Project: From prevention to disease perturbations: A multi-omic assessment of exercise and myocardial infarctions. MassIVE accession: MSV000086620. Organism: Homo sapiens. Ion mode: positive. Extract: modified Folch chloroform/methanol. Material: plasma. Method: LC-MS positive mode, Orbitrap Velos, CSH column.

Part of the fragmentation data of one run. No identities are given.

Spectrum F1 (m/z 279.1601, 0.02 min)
261.2216 3
249.9021 2
239.9203 6
229.9231 11
220.9729 2
220.8883 3
180.8930 3
158.9050 2
156.9489 4
149.0233 100
111.9124 2
109.0997 2
106.0705 2
97.0929 2

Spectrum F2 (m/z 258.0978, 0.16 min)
241.0995 100
240.2202 84
239.0258 17
222.9448 34
198.8737 24
198.1778 26
186.0237 42
177.1236 12
175.1983 7
173.0350 31
154.9503 10
151.1196 5
149.1439 12
137.1350 11
108.0765 16
106.0977 17

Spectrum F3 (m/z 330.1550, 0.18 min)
313.1081 34
312.2881 50
287.7088 11
286.1352 18
272.9202 13
272.2017 18
270.0813 15
258.1627 30
254.2131 29
248.1645 17
245.0987 29
211.0082 100
207.1594 22
191.1632 11
186.0777 40
168.1703 19
128.9462 11
124.9640 11

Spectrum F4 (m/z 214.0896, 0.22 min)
197.1451 100
173.1936 9
171.1657 59
168.0762 31
157.9925 24
142.8270 25
88.0511 65
86.0978 23

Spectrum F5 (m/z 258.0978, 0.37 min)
241.2846 100
240.1141 46
239.2697 79
226.1400 8
225.0724 18
222.8414 14
220.2383 11
217.1222 36
215.1450 8
200.0077 11
199.1594 18
194.8648 18
172.1000 19
161.1646 12
147.1923 13
114.1421 19
104.0140 8
103.1152 13

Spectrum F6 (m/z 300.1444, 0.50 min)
283.1980 100
282.1818 47
271.0901 7
254.2333 10
242.7740 6
242.0176 27
241.2112 22
239.9059 14
226.0984 8
219.1857 6
214.0972 7
212.0258 13
200.1092 7
199.1036 9
198.0606 9
193.2005 7
168.1245 8
146.9806 9

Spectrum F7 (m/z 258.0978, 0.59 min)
241.1925 40
240.1682 100
239.0201 29
229.1442 12
226.1269 22
219.9619 17
201.2523 9
198.9351 37
198.1523 58
197.0243 14
186.1541 33
176.1868 16
172.8525 22
165.0188 9
151.1157 15
145.1794 9
137.0561 6

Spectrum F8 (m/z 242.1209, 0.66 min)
225.1423 31
224.2575 76
215.0552 13
213.0523 12
206.9953 18
200.9161 32
200.1138 30
198.8611 9
196.1678 34
193.9932 11
189.1470 18
184.1229 21
182.1227 100
157.0322 68
156.1893 38
153.1121 15
130.0072 30
101.0907 18

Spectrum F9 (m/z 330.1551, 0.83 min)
314.0195 13
313.2438 29
294.3458 19
286.0008 26
284.7671 12
272.1052 19
271.0391 20
269.7335 27
267.9248 27
258.1344 13
254.0158 20
247.9716 21
246.0347 16
245.0117 86
210.7870 90
207.0836 24
186.0966 100
164.9813 13

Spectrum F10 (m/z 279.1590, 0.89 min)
274.0906 2
260.8452 2
253.9379 2
240.7502 2
239.9206 6
229.9233 4
220.9716 5
220.8885 2
218.8725 2
211.8575 2
201.0463 2
182.8277 2
180.9046 2
179.1194 2
158.9044 2
156.9483 3
149.0233 100

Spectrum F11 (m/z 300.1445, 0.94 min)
283.2193 100
282.2417 33
281.2369 10
262.8402 12
258.2961 13
256.1282 23
243.1289 16
242.0627 55
239.9815 9
238.9366 20
222.1970 25
219.9950 16
219.0210 15
214.9769 35
198.2231 11
168.1121 30
141.0623 9
138.1551 13

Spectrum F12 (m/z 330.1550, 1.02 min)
322.9113 12
313.1031 53
312.1335 40
292.9886 9
288.0089 9
273.0567 9
269.7764 9
266.1756 12
249.0912 10
245.8110 9
244.9977 51
228.1638 11
214.1439 11
211.0668 100
209.9717 9
188.1211 14
186.1083 58
164.9861 22

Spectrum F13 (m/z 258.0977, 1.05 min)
241.1401 81
240.1949 100
239.2031 19
235.1309 48
229.2725 8
224.1993 8
223.1636 34
218.0105 16
217.0092 45
215.0932 9
213.1357 39
202.1358 21
197.9757 25
186.1943 16
182.1108 11
162.2051 15
158.1141 12
63.0724 9

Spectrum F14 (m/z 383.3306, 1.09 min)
366.1510 10
365.1217 100
346.9713 15
327.1633 13
324.9111 13
323.9650 13
322.8658 27
321.1452 10
309.2394 9
300.9509 8
284.9414 33
283.2061 9
281.1125 13
262.9829 10
257.2908 9
157.1796 21
135.0594 9
107.0183 9

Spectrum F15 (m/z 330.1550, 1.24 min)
330.1584 100
313.2350 18
294.0031 4
284.8243 4
273.1275 4
272.1591 8
270.9859 5
268.2695 10
267.0675 4
259.1005 6
254.0833 4
244.9839 17
225.2606 4
212.2661 4
210.9275 24
187.0948 10
186.0770 14
145.1404 7

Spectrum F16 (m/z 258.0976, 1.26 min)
241.1239 65
240.1249 100
223.2626 8
221.9427 7
216.2275 12
213.2057 21
200.1828 24
197.8738 11
188.1115 9
186.0563 24
184.1312 26
167.9534 31
128.9484 11
122.1018 7
89.0560 7
85.1159 6

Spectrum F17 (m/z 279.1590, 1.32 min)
261.2188 2
260.8479 2
239.9215 3
229.9236 3
220.9714 3
220.8867 3
218.9335 2
215.0042 1
209.7810 1
177.8367 2
158.9034 2
149.0233 100
124.0118 1
94.9926 1

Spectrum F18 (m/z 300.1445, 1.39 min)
283.3006 100
282.2573 67
271.0057 9
257.9276 9
257.0021 9
255.1274 9
254.2035 15
253.1293 8
242.0683 44
241.1550 57
227.0269 9
216.9271 16
214.9420 10
173.2116 15
168.1648 10
141.0238 30
115.1214 22
106.1061 12

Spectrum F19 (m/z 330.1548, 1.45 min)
321.7100 15
313.2410 100
312.2544 38
311.2538 25
288.7452 32
286.0304 20
285.2042 34
284.1056 18
273.0665 16
272.2780 21
266.2248 19
249.1605 31
244.9411 73
236.9653 17
211.0574 69
186.0841 49
164.8383 30
145.0548 26

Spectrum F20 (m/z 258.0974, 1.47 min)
241.1772 100
240.1342 80
239.0231 7
234.9767 24
226.2365 32
217.0021 19
215.1970 13
198.9501 9
197.1036 12
186.9547 18
172.9578 12
164.1983 14
140.0394 13
126.0633 16
119.1195 10
97.0937 18
89.0322 12
83.0964 9

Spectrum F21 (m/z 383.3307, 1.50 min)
366.0028 7
365.1737 100
356.9433 6
339.3874 8
327.1265 6
325.0842 14
322.8505 19
300.9955 10
298.9188 8
297.9897 7
284.8819 24
253.2319 8
247.2213 10
229.0911 8
217.2532 6
193.0362 6
163.2121 10
157.1278 11

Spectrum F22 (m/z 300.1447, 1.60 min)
283.1762 91
282.1655 100
264.8331 7
263.9567 6
258.7745 6
242.1543 9
240.8949 9
239.9504 6
225.1603 11
223.0875 6
219.0750 6
216.9486 6
214.9159 11
203.0075 6
200.2467 12
185.1539 6
182.0181 7
106.1381 8

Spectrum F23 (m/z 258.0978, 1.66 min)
241.1532 21
240.1992 100
234.9462 16
231.2167 12
230.1954 12
222.0628 34
219.0303 9
217.7513 11
213.9443 29
212.9626 11
201.1858 8
185.0301 10
172.0959 11
152.0686 10
144.1302 68
120.9893 29
98.1229 19
90.0694 10

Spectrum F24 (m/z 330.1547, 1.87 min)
313.1795 53
312.2156 25
295.2583 17
288.8786 17
287.2830 18
284.3324 25
272.2737 76
271.0826 30
270.1114 24
267.3016 18
253.1440 28
245.0449 97
213.2029 21
211.0249 86
209.9061 23
207.1958 17
187.1696 23
186.0739 100

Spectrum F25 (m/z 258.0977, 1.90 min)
241.1197 100
240.2482 35
238.8808 22
226.1362 41
222.0450 37
216.9599 89
212.1131 58
199.9619 36
199.2094 25
189.7944 13
180.0876 15
177.9885 19
160.0664 15
141.0682 24
125.1522 29
116.1113 29
96.9985 38

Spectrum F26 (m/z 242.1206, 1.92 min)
225.1652 8
224.2149 100
201.7828 5
196.0807 6
195.1146 5
185.0051 4
184.0618 18
182.1813 35
181.1562 18
166.1566 5
154.1637 7
151.1711 12
144.9032 5
88.0972 5
68.0131 8

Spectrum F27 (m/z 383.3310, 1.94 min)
365.3439 100
347.1038 8
327.3745 8
325.0270 14
324.1752 9
323.0174 31
320.9671 11
299.0190 18
284.9693 23
273.2106 6
271.3216 8
247.2667 10
211.1174 11
177.1852 9
175.1427 7
163.1332 11
157.2008 10
107.0760 10

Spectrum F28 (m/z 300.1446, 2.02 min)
283.0779 100
282.1974 86
281.2084 7
273.1484 6
258.9441 33
257.8766 14
256.0414 33
242.9421 18
242.1237 5
241.0156 10
240.0351 32
218.2043 6
214.9579 6
211.2332 7
201.8784 5
198.0029 6
188.0003 6
157.0815 5

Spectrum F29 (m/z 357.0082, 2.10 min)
338.9800 58
338.0173 10
312.9990 21
312.1383 15
310.9835 100
310.0061 18
299.0465 3
298.0477 2
296.9104 52
296.0245 8
294.9702 39
294.0395 6
293.0437 3
266.8787 4
265.1527 3
252.9719 2
247.0091 13
240.9343 7

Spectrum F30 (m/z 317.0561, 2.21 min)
299.9879 2
299.0797 96
298.0951 17
295.0830 2
288.9895 41
285.2171 3
281.2479 2
273.0269 3
271.9612 3
271.0771 100
258.2684 1
257.0874 5
255.9936 2
255.2110 3
254.2787 2
214.1582 3
188.1461 5
167.1018 2

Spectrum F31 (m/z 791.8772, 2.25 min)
791.8842 2
774.7592 1
773.8594 100
755.8381 1
729.8212 2
718.8284 5
718.0332 1
700.8138 14
700.1888 2
686.7737 11
682.7785 1
664.0099 1
645.9818 1
572.8552 20
558.8582 9
478.0251 4

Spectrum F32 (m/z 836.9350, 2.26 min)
773.8663 16
686.7982 10
645.9543 21
595.7356 9
572.9014 100
558.8856 91
545.9147 21
541.8832 29
540.8753 6
531.8986 44
527.8663 42
485.8328 14
456.8541 14
444.9890 34
413.9705 28
413.8132 6
386.9838 15
372.9678 25

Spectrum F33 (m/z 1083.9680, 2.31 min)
1048.7017 19
1039.4819 9
1010.7176 26
966.1400 5
957.4556 38
935.9540 12
868.8817 9
833.9637 9
813.8646 13
792.2830 6
785.1226 8
420.9663 14
293.0601 100
249.0592 5

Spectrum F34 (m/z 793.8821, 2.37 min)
574.9059 50
573.9048 16
560.8906 100
559.8886 44
558.8876 21
533.9031 35
532.9012 18
531.9008 15
529.8722 50
528.8701 26
527.8653 20
487.8376 23
486.8358 15
446.9942 20
415.9764 15
374.9738 35
373.9705 21
372.9680 20

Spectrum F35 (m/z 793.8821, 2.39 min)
775.8488 100
774.8914 35
773.9246 6
720.8179 5
719.8071 5
702.7774 9
701.7991 8
700.7349 3
688.7897 7
687.7895 6
686.7007 3
574.8809 15
573.9004 10
572.9053 4
560.8658 6
559.8681 6
558.8700 2
480.0702 3

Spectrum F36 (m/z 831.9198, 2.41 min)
773.8677 8
755.8541 4
668.7850 8
645.9533 13
627.9417 7
572.9031 4
540.8745 100
513.8872 30
509.8565 22
487.0233 21
469.0138 3
443.0359 3
398.9841 6
386.9831 13
385.9751 9
383.9583 2
360.1198 4
315.1208 6

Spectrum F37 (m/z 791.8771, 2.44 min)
773.8717 100
755.8799 1
729.8204 2
718.8292 4
717.9611 2
700.7623 14
686.7584 9
663.9741 2
645.9589 1
572.8871 20
558.8700 8
478.0966 3

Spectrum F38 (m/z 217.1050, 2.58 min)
200.1632 58
199.0969 100
197.9899 3
188.8763 10
185.1790 13
176.1292 8
175.0387 6
173.1881 42
171.1518 4
170.0898 7
157.0131 20
155.1086 52
145.1909 6
134.9855 9
130.0666 5
125.0623 3
112.0568 3
111.1410 15

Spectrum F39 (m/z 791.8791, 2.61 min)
773.8854 100
755.9214 1
729.7941 2
718.8224 4
717.9739 1
700.8238 14
686.7719 10
664.0811 1
572.9053 18
558.8848 10
478.1456 3

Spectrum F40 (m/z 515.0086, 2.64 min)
268.9984 50
186.9954 100
104.9921 31

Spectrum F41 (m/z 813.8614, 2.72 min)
805.7162 15
796.4562 100
795.5110 14
783.0052 13
781.4579 11
774.2697 16
767.6718 12
756.3660 15
755.2534 20
741.5377 17
732.6866 17
731.9298 24
648.0089 12
589.1346 9
510.0143 9
503.4702 9
341.1287 9
320.2546 10

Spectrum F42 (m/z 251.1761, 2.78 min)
233.1412 5
223.2465 1
193.0878 3
175.0571 14
135.0566 2
130.0703 100
128.9459 4
117.0402 16
86.0932 62
59.0023 6

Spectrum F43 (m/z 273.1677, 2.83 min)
256.0091 5
255.2130 22
245.0534 100
243.1132 3
237.2593 2
227.2070 2
215.0683 3
213.0551 3
202.1158 3
201.1469 7
187.1715 2
186.1003 71
185.0380 10
171.9759 3
153.0862 2
147.0859 4
129.0999 2
110.0898 10

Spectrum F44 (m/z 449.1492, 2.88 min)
449.1458 26
393.0859 100
337.0234 55
328.8338 3
260.9923 19
164.9279 1
147.1161 2
128.9533 7

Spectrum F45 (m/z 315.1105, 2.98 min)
298.3116 4
297.1871 60
296.2437 5
287.1795 7
283.1055 43
269.2659 11
261.2498 3
257.2951 9
256.1443 20
255.1238 100
243.1368 52
233.1653 3
225.1262 5
193.9331 4
187.1546 19
178.2178 3
153.1815 9
123.1291 3

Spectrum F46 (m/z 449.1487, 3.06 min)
449.1452 22
393.0861 100
337.0233 57
328.8336 5
260.9924 18
164.9295 1
164.9216 1
163.0155 1
147.1170 2
128.9535 4

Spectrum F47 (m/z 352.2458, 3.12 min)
352.2424 100
335.1995 16
334.2918 19
333.3536 2
316.1232 5
307.2584 3
292.3649 7
289.1794 3
254.0951 4
225.2729 3
224.2115 3
222.0170 2
218.1377 3
194.1378 5
173.1307 2
172.2023 2
165.0007 2
101.1309 4

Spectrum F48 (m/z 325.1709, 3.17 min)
325.1672 57
308.2451 57
307.1993 100
306.3155 21
290.2044 7
289.1964 6
280.0685 39
279.2214 7
267.2790 11
262.1372 37
253.1606 5
227.1309 6
225.1259 9
222.0635 8
221.1765 6
208.1537 6
166.1036 5
109.0925 7

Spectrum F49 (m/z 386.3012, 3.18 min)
350.2297 100
348.2146 22
337.1340 12
328.8509 13
328.8310 17
306.8522 81
300.8460 14
289.8591 12
266.8772 14
181.1606 13
164.9199 16
134.9367 12
132.8770 12
128.9539 33

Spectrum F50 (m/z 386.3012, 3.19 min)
369.2626 39
368.2351 100
350.2820 55
348.2220 16
345.0042 7
328.2572 33
327.2865 21
326.0628 15
311.2372 14
310.2924 8
309.2350 15
305.3065 15
301.0829 18
298.2737 11
276.1902 9
242.2681 7
207.1893 13
128.9692 6

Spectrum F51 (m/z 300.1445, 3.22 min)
291.1241 8
283.1404 100
282.0448 25
272.1669 6
265.2347 5
254.2090 6
245.2768 5
240.9951 9
240.0171 7
239.2327 11
218.1759 7
212.1134 6
210.1933 6
199.0998 11
197.1174 7
170.1451 6
163.0252 6
137.1342 5

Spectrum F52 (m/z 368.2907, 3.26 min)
350.2294 20
332.2175 7
328.8429 5
322.3096 5
316.2328 5
315.2306 8
292.2296 6
268.1472 4
266.8777 10
260.8801 12
254.1351 9
224.1255 52
210.1120 8
194.1757 5
194.1151 100
165.1118 6
164.9293 13
128.9532 9

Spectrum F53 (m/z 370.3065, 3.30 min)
353.2149 34
352.3554 43
334.2143 100
312.3265 16
288.3388 18
287.2202 25
284.8904 17
273.1824 19
259.2469 18
247.2339 14
243.1805 42
225.0391 29
217.2371 18
215.2698 26
203.2108 15
189.2007 14
161.0618 15
135.1364 37

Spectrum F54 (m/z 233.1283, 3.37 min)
233.1289 11
216.1555 2
215.1194 25
205.2454 11
191.1406 5
189.1604 4
187.2388 3
177.1806 3
173.2087 3
171.9193 2
163.1123 3
162.1011 3
153.1075 1
149.1916 2
148.1367 100
147.1223 4
121.0795 2
84.9692 2

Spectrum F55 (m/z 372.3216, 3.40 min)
354.2076 24
334.2348 91
314.8542 20
286.8482 20
273.8577 16
265.2945 18
247.0260 15
240.0092 18
186.0573 40
171.1539 17
128.9532 100
121.0678 17
115.9800 15
104.9917 18

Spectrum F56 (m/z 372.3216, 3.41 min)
356.1582 22
355.2284 78
354.2870 63
344.0706 14
340.8483 13
336.3342 25
334.2395 62
328.3744 35
327.2876 12
314.1543 41
312.1393 25
296.2429 100
290.1705 11
287.0780 51
260.2655 18
255.1649 16
232.1745 10
230.1760 14

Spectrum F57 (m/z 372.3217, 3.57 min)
358.1040 48
343.0799 49
336.2423 14
334.2341 100
186.0580 50
164.9265 11
154.8335 8
137.0048 9
128.9535 25
115.0940 15

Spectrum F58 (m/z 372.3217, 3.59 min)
360.3203 5
356.0626 18
355.1693 39
354.2045 46
340.2622 7
337.1947 20
336.1027 17
335.2036 5
334.2197 100
326.9745 11
315.0937 6
314.2503 18
312.0324 8
296.3340 40
293.2752 6
242.1512 10
187.8755 7
110.9707 5

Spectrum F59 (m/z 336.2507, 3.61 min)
319.1591 39
318.1447 100
301.0836 7
300.1982 7
297.9353 11
294.2202 6
280.0092 7
276.8025 9
272.8421 6
250.9398 10
225.0642 12
224.1214 8
222.1968 9

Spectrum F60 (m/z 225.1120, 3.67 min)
207.1965 13
206.0807 1
197.1400 2
189.2395 3
179.1440 2
165.1126 4
154.0085 3
153.1175 91
151.1934 2
125.1544 15
111.0833 4
109.1470 10
99.0532 25
97.1098 10
83.0956 2
81.0907 100
54.9294 67
